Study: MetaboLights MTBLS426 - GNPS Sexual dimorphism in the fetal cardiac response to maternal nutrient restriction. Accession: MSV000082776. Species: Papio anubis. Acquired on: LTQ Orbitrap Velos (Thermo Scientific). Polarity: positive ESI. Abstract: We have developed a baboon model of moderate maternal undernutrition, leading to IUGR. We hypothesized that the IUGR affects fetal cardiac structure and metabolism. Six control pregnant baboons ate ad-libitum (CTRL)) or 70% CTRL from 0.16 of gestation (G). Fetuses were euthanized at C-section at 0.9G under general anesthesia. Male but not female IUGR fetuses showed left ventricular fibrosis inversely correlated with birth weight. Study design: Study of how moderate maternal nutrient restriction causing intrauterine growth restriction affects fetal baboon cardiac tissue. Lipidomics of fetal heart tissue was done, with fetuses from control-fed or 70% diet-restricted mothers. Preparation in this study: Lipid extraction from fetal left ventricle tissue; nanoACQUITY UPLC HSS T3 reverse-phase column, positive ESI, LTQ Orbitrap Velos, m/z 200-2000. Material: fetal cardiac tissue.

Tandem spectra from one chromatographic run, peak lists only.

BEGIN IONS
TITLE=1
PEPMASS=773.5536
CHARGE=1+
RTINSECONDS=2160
183.967 999
185.034 154
337.339 43
338.298 27
339.348 77
361.254 26
482.484 28
544.583 32
545.597 37
572.946 26
591.021 36
601.685 32
606.530 31
632.617 163
650.719 35
660.636 28
675.742 35
681.514 29
694.754 59
713.643 63
714.631 75
721.604 29
731.688 51
737.736 69
751.463 40
755.724 610
756.683 96
757.288 34
END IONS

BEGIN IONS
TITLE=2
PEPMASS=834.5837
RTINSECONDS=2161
183.986 561
341.352 75
466.407 86
479.380 92
480.257 133
498.411 70
534.510 61
644.593 56
649.694 513
662.619 62
675.447 57
678.685 374
684.631 69
690.577 71
693.479 69
702.677 56
716.613 107
734.750 304
736.724 65
747.671 254
775.716 246
784.589 130
791.533 127
798.784 178
799.721 342
800.767 814
802.706 76
816.773 999
END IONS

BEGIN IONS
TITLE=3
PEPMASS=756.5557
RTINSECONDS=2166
184.055 999
364.358 29
375.456 28
390.476 10
393.363 31
473.127 10
496.386 14
498.410 14
500.574 11
516.464 40
518.510 11
615.633 112
638.619 11
656.585 17
697.668 75
720.770 12
734.263 11
738.691 137
END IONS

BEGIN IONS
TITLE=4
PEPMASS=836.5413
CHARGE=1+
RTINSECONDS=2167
184.044 51
367.425 40
482.343 46
524.518 31
552.545 35
580.506 54
635.729 40
651.655 999
667.825 27
676.614 38
677.808 32
695.738 109
713.721 59
718.735 41
730.559 32
748.632 53
749.707 40
776.430 75
777.726 286
778.757 48
786.768 40
793.543 137
801.727 39
802.747 30
804.801 63
818.804 190
819.934 44
827.429 35
END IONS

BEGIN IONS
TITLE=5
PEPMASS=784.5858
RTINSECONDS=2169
183.986 999
185.034 61
364.246 21
393.386 30
421.285 27
520.553 53
530.310 25
546.622 21
601.632 51
616.635 28
625.653 39
642.768 26
643.707 371
660.570 22
661.682 108
685.535 20
709.147 41
723.576 23
724.583 21
725.597 154
726.661 21
741.777 29
742.983 45
748.675 30
749.463 47
752.722 47
766.624 392
767.590 44
END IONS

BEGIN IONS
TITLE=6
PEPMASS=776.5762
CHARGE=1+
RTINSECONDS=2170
183.972 231
184.980 31
385.347 13
392.457 41
495.735 13
535.598 15
591.568 53
599.557 12
610.553 15
613.234 12
617.670 68
635.711 179
636.628 25
644.574 18
646.609 15
648.531 19
652.781 26
653.688 32
676.728 12
678.759 15
715.632 20
716.545 25
717.631 24
740.673 41
745.225 32
756.795 29
758.737 999
759.677 42
END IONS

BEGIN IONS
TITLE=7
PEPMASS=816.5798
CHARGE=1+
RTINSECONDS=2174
184.009 246
337.244 18
341.414 59
392.444 20
461.241 113
462.293 99
464.416 21
477.355 32
479.196 17
631.630 45
639.570 54
657.654 66
673.924 25
674.714 20
675.666 202
676.627 22
687.345 15
716.718 36
737.718 18
742.706 128
755.788 28
756.989 23
757.719 46
773.705 24
780.731 79
782.677 168
798.671 999
799.575 63
END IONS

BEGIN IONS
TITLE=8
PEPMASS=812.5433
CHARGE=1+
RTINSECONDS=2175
103.069 11
104.107 13
120.966 13
125.000 12
146.981 63
184.073 999
185.077 57
207.998 67
304.090 18
329.108 15
331.284 11
341.306 30
376.110 15
417.866 11
500.309 16
515.395 11
541.385 194
542.178 11
572.326 18
605.555 26
611.464 41
627.531 50
629.473 166
665.378 207
671.481 13
724.451 84
753.465 23
809.730 12
END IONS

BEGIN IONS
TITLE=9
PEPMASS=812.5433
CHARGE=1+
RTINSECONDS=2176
183.981 152
208.028 31
341.389 48
388.309 35
500.454 35
556.451 31
559.507 34
611.560 42
627.721 651
629.653 156
643.602 45
665.531 41
670.489 36
671.651 164
712.729 41
723.575 32
724.598 582
725.788 70
735.028 31
735.677 172
752.731 100
753.618 999
754.699 63
769.579 31
780.685 52
781.777 34
794.634 589
795.683 173
END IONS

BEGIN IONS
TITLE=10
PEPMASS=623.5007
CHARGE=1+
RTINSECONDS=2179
154.092 112
169.095 109
184.171 189
305.369 207
327.266 99
337.277 408
339.409 131
359.301 96
449.208 81
467.537 81
477.480 133
482.749 130
487.592 95
507.528 164
510.449 139
521.028 109
525.570 577
526.871 105
563.507 204
565.612 119
567.613 237
573.710 77
576.465 77
580.714 160
593.619 95
605.574 999
606.397 200
614.252 133
END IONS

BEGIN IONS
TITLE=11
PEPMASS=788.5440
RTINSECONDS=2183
184.010 999
185.057 24
364.401 40
404.387 51
503.704 22
522.448 23
524.494 30
603.647 856
647.624 197
648.686 33
650.572 36
664.673 52
688.665 72
703.736 23
708.704 21
712.405 27
728.655 31
729.621 182
730.851 31
744.967 26
745.716 46
746.519 26
752.821 21
754.118 23
756.564 36
769.528 23
770.746 818
779.793 28
END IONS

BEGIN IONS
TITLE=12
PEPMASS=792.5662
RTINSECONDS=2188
184.024 367
337.349 56
359.348 76
439.366 97
456.242 51
457.344 999
495.542 163
531.395 61
606.868 60
607.706 272
617.403 55
618.491 57
633.719 137
642.654 52
651.673 504
669.780 80
692.659 70
719.631 97
731.586 89
732.734 53
733.715 79
740.763 165
756.786 123
758.067 52
758.749 464
763.746 54
774.781 667
775.826 102
END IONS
